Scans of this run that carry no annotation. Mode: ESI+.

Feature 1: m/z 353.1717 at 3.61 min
m/z = 121.040; 133.101; 139.051; 151.114; 219.058; 317.152; 335.160; 353.172
Abundance = 358; 55; 999; 78; 52; 65; 206; 326

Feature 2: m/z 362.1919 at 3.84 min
m/z = 361.220; 362.222
Abundance = 999; 258

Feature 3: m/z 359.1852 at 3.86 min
m/z = 143.091
Abundance = 999

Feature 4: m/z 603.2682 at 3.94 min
m/z = 209.050; 227.058; 228.060; 245.070; 246.073; 263.081; 264.083; 398.169; 415.164; 416.167; 417.170; 433.176
Abundance = 47; 381; 69; 624; 76; 388; 44; 61; 999; 226; 47; 42

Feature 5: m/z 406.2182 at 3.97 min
m/z = 144.077; 406.217
Abundance = 148; 999

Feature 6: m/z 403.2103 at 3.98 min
m/z = 189.043
Abundance = 999

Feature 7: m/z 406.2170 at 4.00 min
m/z = 405.245; 406.246
Abundance = 999; 271

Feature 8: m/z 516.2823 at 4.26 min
m/z = 133.085; 513.271; 513.784; 516.282
Abundance = 55; 59; 59; 999

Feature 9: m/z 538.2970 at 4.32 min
m/z = 177.113; 538.295
Abundance = 69; 999

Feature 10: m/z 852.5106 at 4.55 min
m/z = 808.005; 852.509
Abundance = 28; 999

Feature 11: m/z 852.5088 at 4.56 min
m/z = 807.993; 852.509
Abundance = 25; 999

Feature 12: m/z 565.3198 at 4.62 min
m/z = 565.319
Abundance = 999

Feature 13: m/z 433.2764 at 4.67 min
m/z = 371.244; 431.261; 433.276
Abundance = 78; 132; 999

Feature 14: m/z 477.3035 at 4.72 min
m/z = 215.126; 475.280; 477.303
Abundance = 90; 160; 999

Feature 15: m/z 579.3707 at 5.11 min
m/z = 577.347; 579.370
Abundance = 51; 999

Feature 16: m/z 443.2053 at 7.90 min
m/z = 142.939; 193.066; 363.247; 364.247; 443.205
Abundance = 127; 24; 45; 30; 999

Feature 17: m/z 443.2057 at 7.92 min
m/z = 142.938; 195.062; 363.245; 370.206; 437.191; 443.206
Abundance = 232; 34; 75; 31; 37; 999

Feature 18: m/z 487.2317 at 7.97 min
m/z = 142.939; 365.143; 367.283; 383.155; 383.280; 384.170; 401.166; 402.169; 407.276; 419.176; 420.181; 437.188; 438.190; 487.230
Abundance = 84; 56; 47; 81; 23; 22; 90; 18; 36; 147; 40; 89; 25; 999

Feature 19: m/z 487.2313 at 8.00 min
m/z = 142.938; 365.146; 367.281; 368.281; 383.157; 401.169; 407.274; 419.178; 420.178; 437.186; 485.290; 487.231
Abundance = 187; 100; 56; 38; 151; 190; 70; 312; 103; 110; 95; 999

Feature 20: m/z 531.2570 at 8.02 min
m/z = 142.938; 215.123; 411.311; 412.312; 451.301; 529.316; 531.256
Abundance = 43; 27; 99; 27; 55; 147; 999

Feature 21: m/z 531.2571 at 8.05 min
m/z = 142.940; 239.083; 411.308; 412.311; 419.180; 451.302; 452.306; 529.318; 531.255
Abundance = 58; 18; 55; 28; 21; 57; 16; 74; 999

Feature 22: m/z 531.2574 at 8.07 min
m/z = 142.938; 221.076; 239.087; 265.102; 363.246; 407.269; 411.308; 412.311; 427.296; 443.204; 451.301; 452.306; 529.314; 531.257
Abundance = 36; 5; 8; 6; 9; 6; 107; 29; 11; 6; 41; 11; 11; 999

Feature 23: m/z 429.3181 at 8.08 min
m/z = 310.310; 311.314; 429.318
Abundance = 148; 46; 999

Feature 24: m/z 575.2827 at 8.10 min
m/z = 275.151; 301.143; 455.336; 456.340; 495.325; 573.344; 575.284
Abundance = 15; 19; 68; 21; 25; 26; 999

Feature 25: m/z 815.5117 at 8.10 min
m/z = 815.513
Abundance = 999

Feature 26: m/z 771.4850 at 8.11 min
m/z = 771.483
Abundance = 999

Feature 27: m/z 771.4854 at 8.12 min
m/z = 685.364; 771.484
Abundance = 13; 999

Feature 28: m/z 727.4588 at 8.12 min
m/z = 727.458
Abundance = 999

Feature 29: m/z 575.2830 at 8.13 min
m/z = 142.940; 455.332; 495.328; 573.337; 575.281
Abundance = 51; 90; 52; 24; 999

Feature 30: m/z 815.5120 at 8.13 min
m/z = 815.511
Abundance = 999

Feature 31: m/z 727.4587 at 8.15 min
m/z = 641.359; 727.458
Abundance = 7; 999

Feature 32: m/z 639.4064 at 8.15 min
m/z = 553.299; 639.407
Abundance = 19; 999

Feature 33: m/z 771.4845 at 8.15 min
m/z = 771.484
Abundance = 999

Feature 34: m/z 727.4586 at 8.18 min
m/z = 727.458; 727.629
Abundance = 999; 16

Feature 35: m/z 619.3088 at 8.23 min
m/z = 177.115; 499.357; 500.366; 539.355; 619.309
Abundance = 9; 74; 31; 17; 999

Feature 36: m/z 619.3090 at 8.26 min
m/z = 133.086; 177.111; 291.228; 309.122; 319.222; 499.359; 500.364; 539.354; 617.299; 619.309
Abundance = 10; 10; 7; 9; 9; 56; 17; 20; 11; 999

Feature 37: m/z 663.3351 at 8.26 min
m/z = 543.386; 544.386; 563.397; 583.380; 663.335
Abundance = 61; 16; 8; 7; 999

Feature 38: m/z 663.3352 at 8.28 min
m/z = 133.086; 265.107; 371.162; 543.385; 544.387; 561.393; 563.399; 663.335
Abundance = 8; 8; 9; 42; 16; 6; 12; 999

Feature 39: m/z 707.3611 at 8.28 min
m/z = 133.087; 339.219; 587.412; 605.418; 606.422; 607.425; 707.361
Abundance = 9; 10; 34; 9; 11; 16; 999

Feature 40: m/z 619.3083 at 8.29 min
m/z = 133.086; 177.111; 499.360; 619.310
Abundance = 57; 45; 88; 999

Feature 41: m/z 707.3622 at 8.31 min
m/z = 133.091; 587.411; 605.413; 606.422; 607.427; 707.361
Abundance = 14; 41; 13; 19; 23; 999

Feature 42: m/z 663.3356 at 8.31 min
m/z = 133.086; 543.383; 663.334
Abundance = 25; 62; 999

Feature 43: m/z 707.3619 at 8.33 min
m/z = 401.163; 587.410; 588.417; 606.420; 607.437; 608.431; 707.361
Abundance = 14; 18; 14; 13; 15; 13; 999

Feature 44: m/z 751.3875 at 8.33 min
m/z = 177.112; 631.445; 649.452; 650.457; 652.457; 751.387
Abundance = 15; 18; 16; 19; 13; 999

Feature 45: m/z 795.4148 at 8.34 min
m/z = 675.472; 693.473; 694.477; 695.476; 795.414
Abundance = 22; 34; 48; 28; 999

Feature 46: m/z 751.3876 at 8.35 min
m/z = 177.111; 631.440; 650.448; 651.454; 751.385
Abundance = 19; 30; 42; 35; 999

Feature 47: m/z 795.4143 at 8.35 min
m/z = 694.477; 695.478; 795.412
Abundance = 46; 24; 999

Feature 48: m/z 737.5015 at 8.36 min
m/z = 737.501; 737.982
Abundance = 999; 21

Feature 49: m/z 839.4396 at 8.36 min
m/z = 738.518; 739.509; 839.439
Abundance = 50; 37; 999

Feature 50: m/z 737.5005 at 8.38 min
m/z = 737.500; 737.993
Abundance = 999; 34

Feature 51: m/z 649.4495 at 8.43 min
m/z = 647.412; 649.448
Abundance = 26; 999

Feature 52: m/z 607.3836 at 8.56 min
m/z = 133.087; 607.385
Abundance = 49; 999

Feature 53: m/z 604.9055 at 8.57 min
m/z = 133.086; 144.076; 166.091; 177.113
Abundance = 999; 673; 662; 834

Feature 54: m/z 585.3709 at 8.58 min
m/z = 133.087; 144.076; 289.159; 311.296; 377.212; 582.866; 585.371
Abundance = 29; 46; 37; 40; 37; 30; 999

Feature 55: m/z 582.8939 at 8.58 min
m/z = 133.087; 144.075; 166.089; 177.114; 333.194; 377.216
Abundance = 999; 878; 681; 797; 726; 555

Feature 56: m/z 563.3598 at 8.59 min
m/z = 133.088; 144.078; 563.358
Abundance = 41; 37; 999

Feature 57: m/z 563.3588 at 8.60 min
m/z = 133.085; 144.075; 177.114; 282.279; 421.239; 561.333; 561.392; 563.358
Abundance = 65; 40; 30; 20; 23; 21; 18; 999

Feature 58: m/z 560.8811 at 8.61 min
m/z = 133.088; 144.076; 177.113; 188.104; 377.207
Abundance = 373; 999; 821; 412; 442

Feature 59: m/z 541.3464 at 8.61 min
m/z = 133.085; 144.080; 166.091; 177.113; 377.222; 538.839; 541.345
Abundance = 42; 32; 28; 50; 33; 50; 999

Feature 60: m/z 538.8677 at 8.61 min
m/z = 133.087; 144.077; 166.089; 177.110; 333.184
Abundance = 999; 787; 449; 665; 536

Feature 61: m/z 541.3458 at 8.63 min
m/z = 133.087; 215.166; 289.162; 311.296; 377.209; 421.237; 538.832; 541.346
Abundance = 41; 22; 18; 29; 21; 18; 29; 999

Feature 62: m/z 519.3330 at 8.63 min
m/z = 131.071; 133.087; 144.077; 166.088; 177.112; 274.115; 377.217; 474.184; 475.193; 516.323; 516.816; 519.331
Abundance = 23; 34; 27; 30; 29; 29; 29; 36; 28; 32; 24; 999

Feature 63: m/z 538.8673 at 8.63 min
m/z = 133.087; 144.078; 177.112; 188.104; 215.172; 333.187
Abundance = 853; 946; 999; 548; 443; 774

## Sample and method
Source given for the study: Homo sapiens
Instrument: maXis
Preparation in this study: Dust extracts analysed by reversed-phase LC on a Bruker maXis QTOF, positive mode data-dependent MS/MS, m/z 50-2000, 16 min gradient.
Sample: health: no asthma; material: child mattress dust
Project: Mattress Dust
Keywords: asthma
